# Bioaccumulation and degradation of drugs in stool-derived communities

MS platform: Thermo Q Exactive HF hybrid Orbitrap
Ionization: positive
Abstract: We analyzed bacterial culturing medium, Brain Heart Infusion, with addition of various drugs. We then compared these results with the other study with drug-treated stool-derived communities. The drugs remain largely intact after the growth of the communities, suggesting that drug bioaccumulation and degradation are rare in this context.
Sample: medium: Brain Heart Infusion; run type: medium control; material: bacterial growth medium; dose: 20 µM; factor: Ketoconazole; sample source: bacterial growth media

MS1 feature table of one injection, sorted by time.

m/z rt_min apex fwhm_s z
109.0763 0.42 9.5e7 1 1
110.0203 0.42 3.2e7 2 -
154.9903 0.42 7.5e6 6 -
461.2947 0.42 6.4e6 1 1
211.1442 0.43 1.1e8 1 1
197.1286 0.43 4.4e7 2 1
495.1798 0.43 3.7e7 2 1
121.0684 0.43 2.8e7 2 1
328.9156 0.43 2.4e7 2 1
98.5124 0.43 2.2e7 2 -
352.0956 0.43 1.6e7 2 1
287.8889 0.43 1.4e7 2 1
102.1281 0.43 1.0e7 2 1
345.0534 0.43 8.7e6 2 1
265.0973 0.43 8.2e6 1 1
111.0919 0.43 8.0e6 2 1
305.8995 0.43 6.9e6 2 1
84.0812 0.43 6.8e6 2 -
60.0449 0.43 6.7e6 9 -
167.1180 0.43 6.4e6 2 1
180.1020 0.43 6.3e6 2 1
245.1286 0.44 7.3e7 2 1
229.1006 0.44 2.2e7 2 1
105.0372 0.44 1.1e7 2 1
152.0707 0.44 9.2e6 2 1
156.1020 0.44 7.9e6 3 1
144.0478 0.44 7.7e6 5 1
153.1023 0.45 1.0e7 7 -
165.1023 0.45 1.0e7 5 1
338.0798 0.46 6.0e6 7 1
531.1563 0.47 4.2e8 3 1
266.0817 0.47 4.6e7 2 2
535.1497 0.47 4.2e7 3 1
267.0800 0.47 2.9e7 2 2
197.0008 0.50 4.9e6 3 -
241.1546 0.51 1.1e7 4 1
125.0711 0.51 5.5e6 6 -
114.0551 0.51 4.9e6 2 -
93.0372 0.52 1.8e7 3 1
202.1438 0.52 7.0e6 2 1
98.5123 0.52 6.6e6 4 -
139.0866 0.52 3.4e7 5 1
132.1020 0.52 1.2e7 3 1
141.9586 0.53 1.4e7 2 -
110.0203 0.53 1.2e7 4 -
195.1129 0.53 1.2e7 3 1
227.1390 0.53 7.5e6 4 1
309.0870 0.53 5.0e6 2 1
96.0447 0.53 4.9e6 3 -
79.0216 0.53 2.6e7 1 -
430.2007 0.53 9.9e6 2 1
142.0863 0.53 9.5e6 8 1
114.0552 0.53 7.8e6 2 1
118.0865 0.53 6.3e6 20 -
181.0971 0.53 5.2e6 4 1
79.0215 0.54 1.3e8 2 1
86.0604 0.54 2.4e7 2 1
100.0760 0.55 1.0e8 4 1
219.9726 0.55 5.6e7 2 1
261.1235 0.55 1.3e7 2 1
361.0481 0.55 5.3e6 2 1
178.9460 0.56 1.9e7 3 1
497.1950 0.56 8.7e6 5 1
126.4943 0.56 5.2e6 2 -
135.4995 0.57 5.7e6 3 -
80.0250 0.57 1.1e8 1 -
63.9982 0.57 2.1e7 1 -
178.0896 0.57 5.0e6 3 -
256.9599 0.58 7.2e7 6 -
79.0216 0.59 5.2e9 3 1
144.9879 0.59 2.9e7 5 -
258.9553 0.59 5.4e6 7 -
79.0217 0.60 5.3e9 2 1
157.0352 0.60 8.9e8 6 -
159.0310 0.60 8.6e7 5 -
80.0211 0.60 4.7e7 2 -
158.0346 0.60 1.5e7 5 -
61.0112 0.62 2.3e7 8 -
120.0480 0.62 1.1e7 9 -
158.0386 0.62 3.7e7 6 -
63.9982 0.62 2.9e7 6 -
80.0210 0.63 5.0e7 5 -
80.0253 0.63 1.3e8 2 1
79.0217 0.65 4.2e9 2 1
123.0555 0.65 9.1e7 4 1
124.0758 0.65 5.2e6 5 -
79.0216 0.66 4.4e9 4 1
110.0603 0.68 3.2e7 10 -
80.0251 0.69 5.5e7 4 1
80.0211 0.69 2.3e7 3 -
167.0816 0.69 5.5e6 3 -
261.1235 0.70 2.2e7 4 1
79.0253 0.70 1.6e7 9 -
126.0551 0.70 8.7e6 6 -
169.0972 0.70 6.9e6 6 1
183.1129 0.70 6.4e6 7 1
199.1078 0.71 7.5e6 4 -
86.0604 0.71 5.9e6 1 -
79.0349 0.72 8.8e6 2 -
144.9822 0.72 6.0e6 35 -
86.0604 0.73 3.3e7 2 1
146.0812 0.73 2.5e7 2 1
155.0816 0.73 8.7e6 4 1
79.0217 0.76 6.4e8 5 -
531.1564 0.76 9.9e7 3 1
535.1515 0.76 8.9e6 3 1
102.1280 0.76 8.3e6 8 -
193.1700 0.76 8.0e6 6 1
110.0203 0.78 5.8e6 16 -
182.9852 0.79 3.0e7 16 1
179.1543 0.79 1.4e7 6 1
314.2075 0.79 1.1e7 5 1
141.9587 0.79 8.2e6 16 -
98.0604 0.79 6.1e6 4 1
182.1289 0.80 6.2e6 4 1
140.0707 0.82 9.5e6 8 1
213.1387 0.82 7.5e6 6 1
165.1387 0.85 2.5e7 6 1
191.1543 0.85 1.0e7 5 1
293.1133 0.85 7.0e6 4 -
199.1230 0.86 1.0e7 6 1
250.1163 0.88 8.1e6 5 1
185.0922 0.88 6.9e6 5 1
157.0973 0.88 6.2e6 5 1
298.0969 0.89 8.9e7 7 1
211.1078 0.89 1.1e7 7 1
228.1344 0.90 5.8e7 6 1
151.1230 0.90 3.7e7 7 1
213.1234 0.90 7.3e6 9 -
88.1125 0.90 5.4e6 30 -
136.0618 0.90 4.9e6 6 1
79.0217 0.92 1.5e8 8 -
185.1074 0.94 1.1e7 6 1
124.0871 0.94 7.3e6 14 -
243.1341 0.95 1.1e7 6 1
186.0761 0.95 7.0e6 6 1
262.1187 0.95 6.5e6 7 -
61.0402 0.95 5.7e6 5 -
132.1020 0.96 1.1e7 5 -
220.1180 0.98 6.1e7 4 1
242.1000 0.98 6.2e6 4 1
183.0917 0.99 6.5e6 4 -
79.0217 1.00 8.2e7 6 -
79.0217 1.02 7.3e7 2 -
199.1078 1.02 3.6e7 8 1
242.1500 1.02 7.3e7 9 1
225.1234 1.02 1.4e7 9 1
264.1320 1.02 1.3e7 7 1
411.2604 1.03 2.4e7 10 1
255.0064 1.03 5.0e6 5 1
132.1020 1.04 2.0e7 8 1
175.1078 1.04 1.4e7 4 1
185.0921 1.04 1.3e7 6 1
124.0395 1.04 3.6e7 5 1
330.2025 1.04 1.2e7 11 -
86.0968 1.04 6.1e6 9 1
276.1344 1.05 7.1e6 9 1
124.0871 1.06 7.5e6 7 -
215.1391 1.06 5.1e6 11 1
214.1186 1.08 1.2e7 7 1
427.2553 1.08 9.0e6 9 -
79.0217 1.09 7.1e7 2 -
227.1026 1.09 4.0e7 4 1
102.1281 1.10 1.1e7 22 1
209.0921 1.10 7.9e6 9 1
246.0908 1.10 5.2e6 7 -
140.0819 1.11 9.7e6 7 1
124.0871 1.11 8.6e6 5 -
150.0775 1.12 7.5e6 7 1
132.1020 1.14 9.1e6 8 -
195.1493 1.14 5.6e6 9 -
170.0812 1.17 2.4e7 8 1
178.1339 1.17 1.1e7 6 1
171.0764 1.17 6.1e6 4 1
226.1187 1.17 1.7e7 7 1
212.1030 1.19 6.6e7 7 1
195.0765 1.19 2.5e7 7 1
79.0217 1.21 5.6e7 11 -
124.0871 1.21 9.0e6 4 -
88.1125 1.21 6.3e6 4 -
245.0955 1.21 6.2e7 8 1
137.1074 1.21 3.8e7 8 1
184.1081 1.21 1.1e7 8 1
181.0972 1.22 8.4e6 8 1
149.1074 1.23 8.7e6 7 1
124.0871 1.25 9.9e6 5 -
88.1125 1.26 7.3e6 5 1
132.1020 1.27 8.1e6 2 -
276.1344 1.28 4.6e7 9 1
228.1343 1.28 8.8e6 9 1
259.1078 1.28 5.8e6 9 -
206.1024 1.29 1.5e7 7 1
86.0605 1.29 1.0e7 4 1
147.0765 1.29 9.0e6 4 1
124.0871 1.32 1.0e7 2 -
183.1129 1.35 7.9e6 13 1
79.0217 1.36 4.1e7 8 -
342.2025 1.36 5.1e6 12 1
132.1020 1.37 8.3e6 7 -
123.0918 1.38 3.0e7 8 -
124.0871 1.38 1.0e7 4 -
167.1179 1.38 5.8e6 9 1
227.1026 1.40 2.6e7 5 1
427.2553 1.40 6.6e6 9 1
135.0918 1.41 8.1e6 8 1
158.0812 1.42 3.3e7 8 1
132.1020 1.42 8.0e6 6 -
88.1125 1.44 8.0e6 3 -
124.0871 1.45 1.0e7 4 -
234.0850 1.45 4.9e6 7 -
212.1030 1.48 6.8e7 7 1
124.0871 1.48 9.8e6 2 -
88.1125 1.49 8.2e6 4 -
184.0639 1.54 3.5e7 7 1
124.0871 1.54 1.1e7 4 -
88.1125 1.56 1.2e7 4 -
132.1020 1.57 8.6e6 5 -
245.0956 1.58 4.4e7 7 1
79.0217 1.58 3.4e7 2 -
88.1125 1.58 1.8e7 2 1
226.1187 1.58 1.6e7 6 1
124.0871 1.58 1.4e7 2 -
109.0763 1.60 2.1e7 7 1
196.1697 1.60 1.8e7 117 -
94.0655 1.60 5.1e6 5 1
105.0702 1.61 1.9e7 3 -
328.1869 1.61 1.1e7 5 1
132.1020 1.62 8.2e6 4 -
79.0217 1.63 3.6e7 3 -
485.2610 1.63 9.9e6 4 1
243.1341 1.65 6.0e7 5 1
378.1886 1.65 1.2e7 4 1
153.1023 1.65 7.3e6 7 1
136.0618 1.65 4.1e8 5 1
137.0652 1.65 2.3e7 4 1
194.1653 1.65 7.9e6 6 1
137.0589 1.65 6.9e6 5 1
105.0702 1.66 2.9e7 3 1
122.0966 1.66 2.6e7 7 1
186.0874 1.67 4.9e6 4 1
219.0799 1.68 1.6e7 5 1
132.1020 1.68 8.3e6 27 -
79.0217 1.69 3.4e7 6 -
272.1004 1.69 1.4e7 3 1
137.0459 1.71 2.0e8 4 1
206.1024 1.71 1.4e7 6 1
404.1428 1.72 3.5e7 3 1
164.0820 1.72 3.5e7 4 1
74.0969 1.72 4.9e6 39 -
268.1041 1.73 5.9e8 4 1
200.1031 1.73 1.2e7 4 1
250.1048 1.73 1.2e7 2 1
183.0765 1.73 7.9e6 4 1
67.0252 1.73 6.4e6 4 -
269.1014 1.73 6.2e6 4 -
60.0450 1.73 5.2e6 5 -
223.1441 1.73 6.0e6 3 -
114.0664 1.74 1.0e9 1 -
84.0812 1.74 5.9e6 6 -
83.0608 1.74 5.3e6 5 -
214.0897 1.75 4.1e7 49 -
95.0607 1.75 1.6e7 4 1
381.1630 1.75 5.2e6 4 1
114.0664 1.76 1.4e9 2 1
227.1251 1.76 3.1e8 3 1
115.0697 1.76 6.4e7 3 1
115.0635 1.76 1.6e7 3 1
228.1222 1.76 6.4e6 3 -
129.1024 1.77 1.4e7 4 1
117.0853 1.77 6.6e6 3 -
99.0920 1.77 5.7e6 4 -
102.1281 1.78 1.6e7 18 -
86.0968 1.78 1.1e7 3 1
84.0812 1.78 9.9e6 5 1
105.1106 1.80 1.4e8 2 -
104.1072 1.81 2.5e9 3 1
113.1637 1.81 1.5e7 4 -
104.1072 1.82 2.4e9 2 1
105.1106 1.83 1.4e8 3 1
167.1179 1.83 5.5e6 5 -
167.0928 1.84 9.6e6 4 1
139.0866 1.84 6.4e6 3 -
124.0871 1.85 1.3e7 12 -
72.0813 1.85 5.0e6 3 -
409.2446 1.86 6.6e6 3 1
79.0217 1.86 2.1e7 6 -
156.0769 1.87 4.9e6 3 1
140.0819 1.88 8.1e6 4 1
211.1191 1.88 6.9e6 3 1
194.1653 1.88 1.9e7 4 1
79.0217 1.89 2.1e7 4 -
277.1185 1.89 1.3e7 3 1
166.0725 1.90 1.6e7 2 1
340.1869 1.90 5.9e6 6 1
358.2703 1.90 9.9e6 3 1
314.1712 1.90 8.7e6 3 1
602.2647 1.90 6.5e6 7 1
88.0761 1.90 5.3e6 3 1
154.0724 1.91 1.5e7 3 1
292.1293 1.91 1.1e7 3 1
156.1133 1.91 6.2e6 3 1
229.1184 1.92 7.8e7 4 1
85.1326 1.92 3.9e7 3 1
457.2297 1.92 1.6e7 3 1
273.1599 1.92 4.9e6 2 1
279.1705 1.92 1.9e7 3 1
174.1126 1.93 9.3e6 3 1
121.0650 1.94 9.2e6 3 1
252.1538 1.94 8.5e6 3 -
316.1294 1.95 1.9e7 3 -
79.0217 1.96 1.9e7 6 -
209.1286 1.96 9.1e6 3 1
376.2234 1.97 1.3e7 7 1
183.1129 1.97 1.2e7 3 1
74.0718 1.97 3.6e7 2 1
255.1705 1.97 1.4e7 3 1
126.0664 1.97 4.9e6 2 1
74.0717 1.98 3.0e7 1 1
194.1653 1.98 1.5e7 3 1
344.2546 1.98 1.3e7 4 1
70.0656 1.98 1.3e7 2 1
131.1010 1.99 1.3e7 2 -
211.1442 1.99 7.0e6 4 1
130.0976 1.99 2.5e8 2 1
112.0872 1.99 2.5e7 2 1
70.0656 1.99 2.4e7 2 1
289.1547 1.99 8.0e6 2 1
251.1503 2.00 2.6e8 2 1
496.2769 2.00 4.1e7 3 1
746.4199 2.00 5.1e6 2 1
127.1231 2.01 1.9e7 3 1
84.0812 2.01 8.4e6 4 1
139.0866 2.01 5.6e6 3 1
308.1717 2.02 2.1e7 2 1
317.1344 2.02 9.8e6 6 1
237.1234 2.02 5.5e6 3 1
245.1860 2.03 1.7e8 3 1
112.0508 2.03 5.1e7 2 1
74.0605 2.03 1.9e7 1 1
342.2389 2.03 1.1e7 7 1
180.1496 2.03 7.7e6 3 1
356.2293 2.03 6.4e6 2 1
197.1285 2.03 4.9e6 3 1
473.2763 2.04 3.2e7 3 1
74.0605 2.04 3.0e7 2 1
79.0217 2.04 1.8e7 2 -
265.1548 2.05 8.7e6 3 1
285.1347 2.06 2.5e7 2 1
889.4821 2.06 1.4e7 5 1
318.2177 2.06 7.3e6 2 1
79.0218 2.07 1.4e7 3 -
237.1347 2.07 8.0e6 2 1
261.0906 2.08 1.7e7 3 1
308.1718 2.08 1.6e7 2 1
269.1068 2.08 1.6e7 2 1
330.2389 2.08 1.0e7 3 1
242.1136 2.08 7.1e6 2 1
636.3395 2.08 6.4e6 3 1
279.1705 2.09 2.8e7 2 1
318.1814 2.09 6.2e6 3 1
505.3025 2.10 1.1e7 3 1
427.2918 2.11 2.4e7 3 1
137.0459 2.11 8.4e6 3 1
263.1425 2.11 7.6e6 3 1
241.1548 2.11 5.1e6 3 1
132.1133 2.11 4.8e6 2 -
269.0883 2.11 4.8e6 3 -
160.1333 2.11 2.1e7 3 1
661.4036 2.11 6.0e6 2 1
230.1135 2.11 5.7e6 3 -
235.1189 2.12 1.4e9 2 1
469.2309 2.12 1.0e7 2 1
237.1346 2.13 2.4e7 2 1
236.1163 2.13 1.8e7 2 -
627.3503 2.13 3.2e7 3 1
328.2232 2.13 1.1e7 7 1
195.1130 2.13 5.4e6 5 1
270.1926 2.14 7.5e7 2 1
111.0443 2.14 2.1e7 2 1
60.0562 2.15 1.7e7 2 -
116.0821 2.15 1.1e7 1 -
146.1176 2.15 8.8e6 2 1
79.0218 2.16 1.3e7 3 -
229.0972 2.16 5.1e6 2 1
491.2868 2.17 2.8e7 3 1
231.1126 2.17 1.3e7 2 1
439.2917 2.17 1.4e7 5 1
132.1020 2.18 8.3e6 13 -
242.1864 2.19 4.7e7 3 1
152.0568 2.20 1.1e8 2 1
397.2084 2.20 5.8e7 3 1
558.3291 2.20 2.2e7 3 1
627.3723 2.20 7.9e6 2 1
382.2200 2.20 7.4e6 2 1
304.1769 2.20 3.3e7 2 1
288.1490 2.20 1.1e7 2 1
304.1660 2.20 4.9e6 2 1
231.1704 2.21 1.3e8 4 1
530.2979 2.21 4.5e7 3 1
265.1549 2.21 1.5e7 2 1
